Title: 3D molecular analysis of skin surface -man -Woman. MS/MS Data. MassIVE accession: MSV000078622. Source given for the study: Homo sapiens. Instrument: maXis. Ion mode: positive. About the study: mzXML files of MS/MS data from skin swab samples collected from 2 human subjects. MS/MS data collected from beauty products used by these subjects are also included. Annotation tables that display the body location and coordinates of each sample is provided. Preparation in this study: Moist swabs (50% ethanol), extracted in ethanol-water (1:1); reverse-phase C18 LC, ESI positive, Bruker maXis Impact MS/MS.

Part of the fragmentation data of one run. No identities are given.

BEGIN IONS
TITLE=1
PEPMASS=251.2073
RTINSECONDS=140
229.069 100
177.030 90
203.966 88
145.027 85
249.175 85
79.993 83
116.104 83
179.072 78
207.024 72
216.021 72
END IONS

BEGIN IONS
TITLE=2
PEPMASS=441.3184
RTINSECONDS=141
281.098 100
181.042 96
227.094 96
185.035 92
319.100 92
421.126 92
281.137 88
207.090 85
142.064 83
155.068 81
END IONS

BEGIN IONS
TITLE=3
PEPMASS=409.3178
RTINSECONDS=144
155.070 100
115.082 98
285.980 98
303.114 93
175.026 89
368.232 89
243.004 80
267.124 77
207.096 73
213.051 70
END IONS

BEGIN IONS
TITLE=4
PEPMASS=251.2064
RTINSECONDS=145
229.079 100
132.971 73
116.964 62
175.071 58
203.030 58
235.098 53
249.111 49
163.076 44
77.982 38
236.103 32
END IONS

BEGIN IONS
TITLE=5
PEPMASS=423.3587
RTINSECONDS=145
265.115 100
190.903 89
136.075 86
421.788 84
304.668 82
345.035 81
421.269 81
377.090 79
329.975 77
381.034 75
END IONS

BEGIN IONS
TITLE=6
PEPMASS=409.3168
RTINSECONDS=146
276.139 100
333.015 100
377.144 96
369.050 89
355.046 83
323.222 78
145.061 76
225.111 74
184.062 72
295.117 72
END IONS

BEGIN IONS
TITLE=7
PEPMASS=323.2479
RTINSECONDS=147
285.278 100
275.023 69
135.077 66
267.263 62
106.045 57
282.729 57
321.122 55
199.043 48
180.989 47
321.236 47
END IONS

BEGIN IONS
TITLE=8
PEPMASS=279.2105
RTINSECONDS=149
212.016 100
274.278 83
120.081 70
221.073 65
232.221 63
243.160 60
277.099 52
134.897 37
147.112 35
269.213 22
END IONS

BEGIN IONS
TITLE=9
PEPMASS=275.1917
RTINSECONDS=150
202.084 100
218.053 58
231.003 58
146.059 56
167.071 53
273.125 45
129.069 44
193.964 43
184.082 42
154.981 41
END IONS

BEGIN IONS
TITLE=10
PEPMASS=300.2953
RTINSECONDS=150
253.063 100
241.153 89
240.239 82
244.113 77
257.253 77
285.038 77
109.047 76
112.024 71
239.236 68
243.088 68
END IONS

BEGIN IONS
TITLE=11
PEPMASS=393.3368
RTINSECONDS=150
302.955 100
209.085 91
162.175 83
373.251 83
318.152 79
191.814 74
184.989 72
225.105 71
331.191 71
167.089 67
END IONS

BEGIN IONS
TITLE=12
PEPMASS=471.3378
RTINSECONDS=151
469.171 100
209.079 48
378.924 35
311.219 30
201.055 29
320.067 28
431.248 28
145.072 28
139.035 27
407.092 27
END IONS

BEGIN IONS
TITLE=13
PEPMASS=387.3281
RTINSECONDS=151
207.136 100
208.140 34
371.223 30
121.044 22
161.128 21
225.152 21
385.126 21
121.854 19
296.119 18
230.054 17
END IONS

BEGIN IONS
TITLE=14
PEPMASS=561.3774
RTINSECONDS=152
551.870 100
376.916 97
233.007 95
379.133 90
239.139 88
230.961 79
371.124 78
399.842 74
385.162 72
202.896 66
END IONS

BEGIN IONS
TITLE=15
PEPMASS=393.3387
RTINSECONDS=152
301.063 100
333.102 87
186.103 84
152.993 74
304.082 74
184.934 68
265.086 66
147.076 65
324.006 65
140.998 63
END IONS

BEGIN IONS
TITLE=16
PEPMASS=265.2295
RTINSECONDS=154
207.096 100
151.016 98
95.971 84
130.996 78
263.120 76
206.052 72
193.081 69
199.116 69
137.124 66
175.071 59
END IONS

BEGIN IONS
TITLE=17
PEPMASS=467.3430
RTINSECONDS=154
381.881 100
148.894 81
312.058 81
363.657 69
419.099 69
266.776 67
199.043 64
233.040 64
374.275 64
283.153 63
END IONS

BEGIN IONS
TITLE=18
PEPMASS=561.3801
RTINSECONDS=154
559.551 100
491.294 88
203.035 76
380.987 76
415.981 75
305.106 74
244.101 68
456.121 66
365.085 65
171.074 63
END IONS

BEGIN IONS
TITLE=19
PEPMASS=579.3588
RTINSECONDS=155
554.746 100
531.707 96
484.035 91
519.985 90
307.129 82
176.969 81
243.799 79
534.142 78
488.119 74
468.184 72
END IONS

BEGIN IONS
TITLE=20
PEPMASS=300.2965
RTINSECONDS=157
240.235 100
115.037 69
267.069 63
271.057 62
163.075 60
230.743 58
298.161 55
175.095 54
204.069 54
282.130 53
END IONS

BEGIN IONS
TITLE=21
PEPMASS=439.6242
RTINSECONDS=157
437.235 100
435.166 44
430.987 38
435.473 36
106.045 35
430.479 35
435.224 34
435.975 34
345.139 33
408.712 32
END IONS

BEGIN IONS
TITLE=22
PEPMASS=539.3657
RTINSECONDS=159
480.496 100
306.171 97
130.087 87
438.289 87
514.555 87
507.497 85
358.884 80
498.989 78
418.159 77
135.075 75
END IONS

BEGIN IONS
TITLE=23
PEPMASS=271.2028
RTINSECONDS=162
190.013 100
233.074 95
221.057 93
211.014 91
183.095 88
212.053 88
195.016 86
215.080 86
230.221 86
159.075 84
END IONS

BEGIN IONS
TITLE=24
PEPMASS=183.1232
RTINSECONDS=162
155.068 100
141.957 84
97.967 70
142.962 61
145.920 45
123.041 44
95.088 43
125.039 43
140.041 40
143.035 40
END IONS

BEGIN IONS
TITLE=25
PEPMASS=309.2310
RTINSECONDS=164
307.143 100
307.109 98
272.889 95
95.047 89
247.141 85
298.102 85
203.081 84
221.033 82
294.123 75
125.096 74
END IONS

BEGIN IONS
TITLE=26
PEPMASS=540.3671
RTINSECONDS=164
369.195 100
272.967 97
294.676 95
151.038 91
391.109 91
489.492 88
538.118 86
181.049 83
182.056 79
337.123 79
END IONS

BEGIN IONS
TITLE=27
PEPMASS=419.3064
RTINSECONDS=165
235.093 100
265.103 79
217.080 55
383.147 44
203.069 41
159.078 41
247.096 41
249.114 38
331.115 34
401.155 34
END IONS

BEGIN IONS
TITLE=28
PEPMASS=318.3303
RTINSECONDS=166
199.129 100
301.153 62
207.067 57
188.065 48
154.981 47
190.002 46
155.045 45
228.076 44
261.109 44
155.028 43
END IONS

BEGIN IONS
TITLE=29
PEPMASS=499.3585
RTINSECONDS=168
285.112 100
151.034 98
313.093 87
179.061 69
287.125 69
260.162 65
357.111 64
125.056 61
151.070 60
161.054 58
END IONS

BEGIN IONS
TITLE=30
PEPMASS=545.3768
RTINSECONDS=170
543.286 100
526.516 89
102.894 81
358.986 72
412.061 69
356.074 65
467.086 58
365.100 56
489.487 56
120.079 54
END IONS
